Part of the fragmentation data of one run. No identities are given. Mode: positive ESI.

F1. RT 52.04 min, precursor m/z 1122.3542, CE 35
541.1745 <29>, 554.0941 <63>, 617.2181 <31>, 646.2889 <55>, 666.2741 <67>, 667.3026 <26>, 685.1915 <55>, 766.3104 <99>, 770.1996 <27>, 778.1680 <143>, 779.3087 <94>, 870.2317 <37>, 878.3025 <294>, 879.1425 <100>, 890.0630 <398>, 891.3896 <21>, 990.1025 <999>, 991.0525 <215>, 1076.4185 <66>, 1102.1147 <28>, 1103.9304 <32>, 1106.8644 <58>

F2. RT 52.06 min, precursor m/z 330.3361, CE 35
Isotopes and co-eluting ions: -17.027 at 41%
102.0513 <28>, 106.1038 <47>, 288.9638 <78>, 312.3578 <999>

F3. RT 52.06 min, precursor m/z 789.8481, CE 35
228.1948 <542>, 255.0197 <109>, 446.8965 <177>, 536.6595 <489>, 683.0518 <239>, 692.7720 <287>, 746.5130 <298>, 750.7180 <220>, 751.6777 <203>, 753.5325 <165>, 764.1310 <712>, 765.6680 <502>, 767.0814 <398>, 771.8923 <999>, 772.5153 <590>, 774.1194 <203>, 780.4219 <316>

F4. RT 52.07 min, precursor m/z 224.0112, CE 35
152.0722 <69>, 153.0769 <190>, 165.1565 <26>, 178.2320 <21>, 181.0582 <31>, 182.9657 <999>, 187.1300 <25>, 193.0716 <21>, 195.1679 <44>, 196.0530 <23>, 200.8129 <104>, 205.1121 <60>, 206.1598 <76>, 207.0502 <236>, 208.1146 <151>, 209.1355 <24>

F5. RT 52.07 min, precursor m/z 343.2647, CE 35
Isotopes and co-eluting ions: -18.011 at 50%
296.3525 <31>, 307.3060 <33>, 314.3676 <619>, 325.3285 <999>

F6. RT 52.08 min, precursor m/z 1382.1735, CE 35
955.8712 <999>, 1151.4880 <501>, 1343.9630 <502>, 1361.7136 <310>, 1365.0098 <833>

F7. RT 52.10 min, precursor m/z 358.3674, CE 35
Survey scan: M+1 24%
106.0496 <33>, 340.3808 <999>

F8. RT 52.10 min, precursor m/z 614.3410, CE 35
221.0228 <106>, 222.1733 <68>, 311.1620 <91>, 316.1542 <135>, 437.2849 <64>, 463.2170 <129>, 487.8175 <86>, 507.2169 <79>, 529.4270 <83>, 536.7705 <70>, 548.6412 <72>, 559.5545 <118>, 568.0529 <160>, 569.3279 <307>, 570.1769 <91>, 573.2330 <232>, 578.6903 <106>, 594.1957 <88>, 595.2233 <413>, 596.3079 <999>, 597.4467 <238>, 598.6790 <86>

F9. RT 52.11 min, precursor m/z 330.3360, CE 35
102.0787 <38>, 106.0747 <53>, 268.3324 <54>, 288.9969 <139>, 312.3718 <999>, 313.2494 <34>

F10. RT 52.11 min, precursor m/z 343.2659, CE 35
186.1564 <27>, 202.2239 <20>, 302.0506 <31>, 307.2938 <33>, 325.3391 <999>

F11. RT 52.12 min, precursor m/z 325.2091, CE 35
212.2549 <34>, 213.1112 <26>, 268.1810 <903>, 269.2448 <999>, 283.8729 <30>, 307.3247 <98>

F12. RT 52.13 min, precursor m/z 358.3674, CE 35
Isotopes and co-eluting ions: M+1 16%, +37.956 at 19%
106.1141 <23>, 340.3696 <999>

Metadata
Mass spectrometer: LTQ-FT (Thermo Fisher Scientific)
Run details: blank injection
Title: LC-MS analysis of parsley
